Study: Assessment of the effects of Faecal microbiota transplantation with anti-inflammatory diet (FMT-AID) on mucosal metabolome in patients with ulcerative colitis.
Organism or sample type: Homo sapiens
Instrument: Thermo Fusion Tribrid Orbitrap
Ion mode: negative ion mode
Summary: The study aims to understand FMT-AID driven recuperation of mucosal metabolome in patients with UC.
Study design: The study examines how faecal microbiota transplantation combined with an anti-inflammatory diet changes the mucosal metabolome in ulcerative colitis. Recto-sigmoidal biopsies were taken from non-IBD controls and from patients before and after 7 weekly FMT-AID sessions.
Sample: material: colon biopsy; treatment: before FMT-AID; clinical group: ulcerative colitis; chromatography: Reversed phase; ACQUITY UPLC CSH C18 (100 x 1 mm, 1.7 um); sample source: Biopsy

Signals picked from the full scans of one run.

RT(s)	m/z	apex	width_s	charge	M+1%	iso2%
8	264.013	4.9e3	14	-	-	-
12	149.045	5.0e3	19	-	-	-
14	148.919	3.8e4	29	-	-	-
14	262.912	2.0e4	23	-	-	-
14	174.934	1.3e4	18	-	-	-
14	130.936	1.3e4	21	-	-	-
14	108.935	8.4e3	16	-	-	-
14	150.916	6.2e3	16	-	-	-
16	174.926	1.9e4	21	-	-	-
16	136.894	8.2e3	12	-	-	-
16	168.030	7.3e3	19	-	-	-
16	193.932	6.9e3	14	-	-	-
16	137.036	6.7e3	23	-	-	-
16	113.061	6.6e3	21	-	-	-
16	112.004	6.4e3	21	-	-	-
17	163.897	3.4e4	18	-	-	-
17	330.899	1.1e4	21	-	-	-
17	165.894	9.5e3	16	-	-	-
17	150.934	8.6e3	19	-	-	-
17	171.932	8.6e3	14	-	-	-
17	73.970	7.4e3	25	-	-	-
17	218.963	7.3e3	19	-	-	-
17	209.919	7.2e3	23	-	-	-
17	182.900	7.0e3	19	-	-	-
17	392.870	6.5e3	14	-	-	-
17	173.118	6.3e3	12	-	-	-
17	301.918	6.2e3	21	-	-	-
17	112.972	6.1e3	19	-	-	-
17	186.888	5.5e3	14	-	-	-
19	260.916	5.2e4	21	-	-	-
19	184.916	4.7e4	25	-	-	-
19	371.901	4.0e4	23	-	-	-
19	322.887	3.0e4	25	-	-	-
19	369.861	2.3e4	21	-	-	-
19	119.907	1.8e4	18	-	-	-
19	390.875	1.3e4	21	-	-	-
19	218.854	1.3e4	19	-	-	-
19	433.871	1.0e4	21	-	-	-
19	492.806	9.0e3	12	-	-	-
19	314.874	8.2e3	21	-	-	-
19	488.829	7.4e3	12	-	-	-
19	458.862	7.3e3	18	-	-	-
19	259.910	6.9e3	16	-	-	-
19	266.873	6.8e3	12	-	-	-
19	340.860	6.7e3	14	-	-	-
19	235.933	6.6e3	16	-	-	-
19	316.888	6.4e3	21	-	-	-
19	283.929	6.4e3	11	-	-	-
19	174.887	6.2e3	14	-	-	-
19	220.849	5.9e3	12	-	-	-
19	235.887	5.6e3	12	-	-	-
19	445.832	5.3e3	11	-	-	-
21	353.896	4.9e4	23	-	-	-
21	91.013	4.4e4	12	-	-	-
21	309.857	4.1e4	21	-	-	-
21	307.891	3.9e4	25	-	-	-
21	328.904	2.9e4	21	-	-	-
21	311.834	2.0e4	19	-	-	-
21	311.852	1.8e4	19	-	-	-
21	329.839	1.7e4	18	-	-	-
21	421.884	1.3e4	19	-	-	-
21	350.859	1.1e4	16	-	-	-
21	194.906	9.7e3	18	-	-	-
21	152.925	8.0e3	16	-	-	-
21	241.900	7.9e3	16	-	-	-
21	146.931	7.1e3	14	-	-	-
23	352.854	7.5e4	19	-	-	-
23	261.851	6.4e4	19	1	14	-
23	118.927	5.1e4	23	-	-	-
23	246.887	3.8e4	23	-	-	-
23	420.841	2.6e4	19	-	-	-
23	236.927	2.2e4	21	-	-	-
23	377.844	1.4e4	18	-	-	-
23	113.926	1.2e4	19	-	-	-
23	297.901	1.1e4	16	-	-	-
23	117.936	9.4e3	19	-	-	-
23	213.888	9.1e3	19	-	-	-
23	183.913	8.1e3	16	-	-	-
23	216.854	8.1e3	16	-	-	-
23	337.889	7.9e3	23	-	-	-
23	307.896	7.7e3	21	-	-	-
23	392.846	6.9e3	11	-	-	-
23	181.932	6.1e3	11	-	-	-
23	379.839	5.9e3	11	-	-	-
23	240.907	5.6e3	14	-	-	-
24	114.934	9.2e4	23	-	-	-
24	99.926	4.7e4	25	-	-	-
24	356.831	3.3e4	18	-	-	-
24	275.919	3.3e4	23	-	-	-
24	291.865	2.7e4	19	-	-	-
24	359.871	1.7e4	23	-	-	-
24	240.903	1.5e4	23	-	-	-
24	324.859	1.1e4	14	-	-	-
24	257.857	1.1e4	19	-	-	-
24	98.939	9.9e3	18	-	-	-
24	357.873	8.8e3	21	-	-	-
24	439.889	8.1e3	16	-	-	-
24	200.881	7.9e3	19	-	-	-
24	259.856	7.9e3	14	-	-	-
24	161.926	7.3e3	14	-	-	-
24	100.926	6.9e3	18	-	-	-
24	256.847	6.8e3	11	-	-	-
24	320.864	6.6e3	16	-	-	-
24	201.906	6.4e3	9	-	-	-
24	482.812	6.2e3	12	-	-	-
26	91.013	4.8e4	11	-	-	-
26	90.994	4.0e4	30	-	-	-
26	91.005	3.1e4	27	-	-	-
26	101.934	2.7e4	16	-	-	-
26	159.939	2.6e4	14	-	-	-
26	91.006	2.4e4	9	-	-	-
26	116.942	1.5e4	18	-	-	-
26	143.935	1.5e4	19	-	-	-
26	89.034	1.5e4	21	-	-	-
26	235.966	6.1e3	14	-	-	-
26	123.028	5.0e3	11	-	-	-
28	134.894	3.5e4	16	-	-	-
28	215.869	2.7e4	19	-	-	-
28	199.900	1.6e4	19	-	-	-
28	136.892	1.5e4	16	-	-	-
28	161.936	1.4e4	11	-	-	-
28	142.929	1.2e4	18	-	-	-
28	219.845	1.0e4	19	-	-	-
28	161.894	7.8e3	27	-	-	-
28	327.859	6.7e3	19	-	-	-
30	225.897	8.9e4	21	-	-	-
30	197.902	5.0e4	12	-	-	-
30	227.894	3.1e4	18	-	-	-
30	135.902	2.8e4	7	-	-	-
30	264.927	2.5e4	9	-	-	-
31	206.973	9.5e4	7	-	-	-
31	132.981	5.8e4	7	-	-	-
31	440.886	3.6e4	7	-	-	-
31	150.983	1.9e4	11	-	-	-
33	396.886	9.5e4	5	-	-	-
33	173.007	8.9e4	9	-	-	-
33	258.918	7.5e4	5	-	-	-
33	296.951	5.5e4	5	-	-	-
35	157.012	5.5e4	7	-	-	-
35	158.970	4.3e4	7	-	-	-
37	213.086	9.2e4	7	-	-	-
37	112.972	5.3e4	5	-	-	-
39	193.990	7.7e4	11	-	-	-
40	125.004	7.6e4	7	-	-	-
40	251.989	6.5e4	11	-	-	-
42	143.035	9.7e4	9	-	-	-
42	214.048	9.2e4	7	-	-	-
42	131.035	6.3e4	12	-	-	-
42	258.075	6.1e4	11	-	-	-
42	145.013	3.7e4	14	-	-	-
44	145.031	1.0e5	7	-	-	-
44	275.055	9.7e4	7	-	-	-
44	168.989	7.1e4	7	-	-	-
44	161.936	5.8e4	7	-	-	-
46	447.072	9.3e4	7	-	-	-
46	258.039	7.3e4	16	-	-	-
46	159.011	6.2e4	12	-	-	-
46	98.984	5.0e4	18	-	-	-
47	314.993	9.5e4	5	-	-	-
47	259.014	8.7e4	7	-	-	-
47	220.943	8.5e4	10	-	-	-
47	220.083	5.9e4	9	-	-	-
47	462.962	5.6e4	7	-	-	-
47	103.004	4.3e4	11	-	-	-
49	466.036	9.4e4	5	-	-	-
49	480.113	7.7e4	7	-	-	-
49	344.076	7.1e4	16	-	-	-
49	537.063	6.7e4	7	-	-	-
49	356.988	4.5e4	11	-	-	-
49	398.886	4.2e4	5	-	-	-
49	387.054	3.2e4	11	-	-	-
51	699.116	1.0e5	7	-	-	-
51	342.071	9.2e4	12	-	-	-
51	149.045	8.4e4	9	-	-	-
51	98.974	8.3e4	23	-	-	-
51	365.049	6.0e4	9	-	-	-
51	353.054	5.7e4	7	-	-	-
51	243.009	4.0e4	7	-	-	-
51	439.050	3.9e4	12	-	-	-
51	500.126	3.4e4	11	-	-	-
51	136.893	3.2e4	32	-	-	-
51	499.071	2.8e4	11	-	-	-
51	527.102	2.6e4	9	-	-	-
51	223.046	2.5e4	7	-	-	-
51	346.073	2.4e4	12	-	-	-
51	158.925	2.2e4	12	-	-	-
51	315.885	2.2e4	35	-	-	-
51	231.028	2.2e4	26	-	-	-
53	379.028	9.0e4	11	-	-	-
53	356.991	8.8e4	14	-	-	-
53	763.193	8.7e4	9	-	-	-
53	441.069	7.5e4	9	-	-	-
53	391.033	7.4e4	7	-	-	-
53	408.047	7.3e4	7	-	-	-
53	426.058	6.6e4	11	-	-	-
53	261.073	6.2e4	12	-	-	-
53	431.044	5.8e4	11	-	-	-
53	245.007	5.4e4	11	-	-	-
53	270.986	5.2e4	12	-	-	-
53	529.021	4.8e4	11	-	-	-
53	273.038	4.3e4	23	-	-	-
53	421.039	4.2e4	14	-	-	-
53	173.009	4.1e4	11	-	-	-
53	261.002	4.1e4	9	-	-	-
53	194.941	3.8e4	11	-	-	-
53	178.940	2.9e4	11	-	-	-
53	417.021	2.6e4	11	-	-	-
53	321.023	2.5e4	18	-	-	-
53	481.060	2.4e4	9	-	-	-
53	333.895	2.3e4	37	-	-	-
53	167.997	2.1e4	9	-	-	-
54	196.951	7.7e4	16	-	-	-
54	371.015	7.7e4	30	-	-	-
54	290.011	6.3e4	14	-	-	-
54	429.058	5.5e4	5	-	-	-
54	132.923	4.9e4	11	-	-	-
54	386.974	4.8e4	11	-	-	-
54	167.837	3.6e4	23	-	-	-
54	504.053	3.4e4	11	-	-	-
54	294.928	3.1e4	11	-	-	-
54	268.916	2.9e4	21	-	-	-
54	181.900	2.3e4	9	-	-	-
56	358.948	9.6e4	44	-	-	-
56	390.901	8.7e4	11	-	-	-
56	364.945	8.4e4	12	-	-	-
56	259.031	8.2e4	18	-	-	-
56	412.882	7.2e4	16	-	-	-
56	162.957	7.0e4	12	-	-	-
56	552.954	5.9e4	11	-	-	-
56	319.044	5.8e4	26	-	-	-
56	197.895	5.6e4	12	-	-	-
56	424.966	5.1e4	16	-	-	-
56	381.812	4.4e4	16	-	-	-
56	484.987	4.2e4	11	-	-	-
56	250.973	3.9e4	21	-	-	-
56	357.013	3.6e4	14	-	-	-
56	154.975	3.2e4	156	-	-	-
56	321.809	3.2e4	25	-	-	-
56	310.994	2.7e4	23	-	-	-
56	260.933	2.7e4	7	-	-	-
56	715.007	2.6e4	9	-	-	-
56	102.020	2.6e4	16	-	-	-
56	369.977	2.5e4	19	-	-	-
56	210.911	2.5e4	7	-	-	-
56	259.035	2.5e4	19	-	-	-
56	192.967	2.4e4	21	-	-	-
56	779.083	2.2e4	7	-	-	-
56	138.980	2.2e4	26	-	-	-
56	369.043	2.1e4	9	-	-	-
56	399.010	2.0e4	16	-	-	-
56	513.080	1.9e4	9	-	-	-
56	459.032	1.9e4	23	-	-	-
56	313.010	1.8e4	16	-	-	-
56	579.074	1.7e4	7	-	-	-
58	476.958	1.0e5	12	-	-	-
58	137.892	7.4e4	12	-	-	-
58	96.971	6.9e4	16	-	-	-
58	560.079	6.1e4	14	-	-	-
58	266.959	6.1e4	7	-	-	-
58	574.936	5.5e4	18	-	-	-
58	438.981	5.2e4	14	-	-	-
58	259.070	5.0e4	19	-	-	-
58	388.065	4.6e4	14	-	-	-
58	190.952	4.3e4	26	-	-	-
58	326.065	4.3e4	14	-	-	-
58	96.980	4.2e4	11	-	-	-
58	118.948	4.2e4	28	-	-	-
58	306.939	4.2e4	16	-	-	-
58	290.088	4.0e4	14	-	-	-
58	319.812	3.9e4	37	-	-	-
58	110.976	3.9e4	12	-	-	-
58	357.012	3.4e4	19	-	-	-
58	194.952	3.4e4	19	-	-	-
58	170.997	3.2e4	26	-	-	-
58	159.965	3.1e4	39	-	-	-
58	639.012	2.8e4	19	-	-	-
58	445.888	2.8e4	41	-	-	-
58	396.888	2.6e4	7	-	-	-
58	291.037	2.5e4	21	-	-	-
58	169.834	2.4e4	23	-	-	-
58	343.020	2.2e4	14	-	-	-
58	326.980	2.1e4	7	-	-	-
58	526.998	2.0e4	9	-	-	-
58	496.003	1.9e4	9	-	-	-
58	308.979	1.9e4	16	-	-	-
58	366.027	1.8e4	11	-	-	-
58	332.021	1.7e4	25	-	-	-
58	236.024	1.7e4	11	-	-	-
58	736.989	1.7e4	7	-	-	-
58	647.041	1.6e4	7	-	-	-
58	262.030	1.6e4	16	-	-	-
60	303.012	8.1e4	7	-	-	-
60	126.980	7.4e4	33	-	-	-
60	135.018	7.1e4	9	-	-	-
60	258.977	5.9e4	21	-	-	-
60	252.973	5.8e4	5	-	-	-
60	701.192	4.4e4	11	-	-	-
60	214.996	3.9e4	9	-	-	-
60	363.034	3.9e4	7	-	-	-
60	343.052	2.8e4	9	-	-	-
60	232.940	2.5e4	11	-	-	-
60	143.970	2.1e4	25	-	-	-
60	447.031	2.0e4	19	-	-	-
60	505.073	1.7e4	16	-	-	-
60	296.996	1.2e4	16	-	-	-
61	228.994	8.5e4	7	-	-	-
61	173.539	7.9e4	11	-	-	-
61	244.023	6.3e4	5	-	-	-
61	71.014	6.1e4	11	-	-	-
61	132.997	5.5e4	7	-	-	-
61	133.017	5.4e4	9	-	-	-
61	257.879	5.4e4	14	-	-	-
61	80.967	2.6e4	26	-	-	-
61	221.903	2.5e4	28	-	-	-
61	268.050	2.4e4	26	-	-	-
61	90.994	2.3e4	39	-	-	-
61	280.993	1.5e4	9	-	-	-
63	582.075	8.1e4	11	-	-	-
63	148.044	6.9e4	5	-	-	-
63	136.028	6.9e4	9	-	-	-
63	186.046	5.4e4	7	-	-	-
63	125.001	5.2e4	12	-	-	-
63	211.001	4.8e4	33	-	-	-
63	367.066	4.4e4	9	-	-	-
63	116.072	3.8e4	7	-	-	-
63	397.040	3.5e4	12	-	-	-
63	259.876	3.4e4	12	-	-	-
63	195.816	3.4e4	9	-	-	-
63	133.018	3.4e4	9	-	-	-
63	264.989	3.3e4	9	-	-	-
63	89.015	3.3e4	23	-	-	-
63	443.046	3.2e4	9	-	-	-
63	91.029	2.9e4	32	-	-	-
63	89.033	2.6e4	28	-	-	-
63	199.810	2.2e4	12	-	-	-
63	199.969	1.7e4	25	-	-	-
65	435.090	9.7e4	11	-	-	-
65	385.070	7.7e4	7	-	-	-
65	377.084	5.9e4	9	-	-	-
65	413.061	4.5e4	11	-	-	-
65	301.052	3.7e4	33	-	-	-
65	313.045	2.5e4	28	-	-	-
65	80.983	2.5e4	32	-	-	-
65	382.031	2.1e4	16	-	-	-
65	457.052	1.6e4	25	-	-	-
67	355.055	6.2e4	11	-	-	-
67	439.016	4.8e4	7	-	-	-
67	443.075	3.5e4	9	-	-	-
67	146.962	3.4e4	30	-	-	-
67	298.911	3.3e4	35	-	-	-
67	271.827	3.2e4	21	-	-	-
67	273.824	3.1e4	23	-	-	-
67	302.011	2.4e4	26	-	-	-
67	190.973	2.1e4	27	-	-	-
68	459.068	6.5e4	41	-	-	-
68	245.810	5.5e4	27	-	-	-
68	341.030	5.5e4	12	-	-	-
68	541.035	2.5e4	42	-	-	-
68	398.998	1.7e4	9	-	-	-
68	460.963	1.7e4	32	-	-	-
68	324.987	1.4e4	9	-	-	-
68	317.882	1.3e4	20	-	-	-
68	210.911	1.2e4	11	-	-	-
70	115.021	6.9e4	25	-	-	-
70	443.108	5.3e4	12	-	-	-
70	161.026	3.8e4	25	-	-	-
70	333.094	3.3e4	12	-	-	-
70	360.998	2.8e4	16	-	-	-
70	322.989	1.4e4	7	-	-	-
70	367.927	1.3e4	9	-	-	-
72	152.996	3.1e4	41	-	-	-
72	306.058	2.6e4	11	-	-	-
72	80.917	2.5e4	34	-	-	-
72	362.986	2.4e4	23	-	-	-
72	421.861	1.4e4	34	-	-	-
72	140.930	1.3e4	14	-	-	-
72	369.036	1.2e4	9	-	-	-
72	144.030	1.0e4	16	-	-	-
74	300.040	5.3e4	41	-	-	-
74	138.933	4.5e4	16	-	-	-
74	200.934	3.6e4	37	-	-	-
74	78.919	2.4e4	44	-	-	-
74	298.963	1.6e4	25	-	-	-
74	391.065	1.5e4	18	-	-	-
74	230.944	1.4e4	23	-	-	-
74	156.967	1.3e4	16	-	-	-
75	172.843	3.0e4	34	-	-	-
75	241.758	2.7e4	28	-	-	-
75	256.997	2.2e4	43	-	-	-
75	361.877	2.1e4	27	-	-	-
75	243.755	1.9e4	20	-	-	-
75	239.760	1.7e4	25	-	-	-
75	335.892	1.2e4	18	-	-	-
75	323.903	1.1e4	20	-	-	-
77	157.863	3.2e4	46	-	-	-
77	383.888	2.3e4	39	-	-	-
77	208.867	2.2e4	25	-	-	-
77	266.989	2.1e4	27	-	-	-
77	212.887	2.0e4	39	-	-	-
77	310.979	1.8e4	23	-	-	-
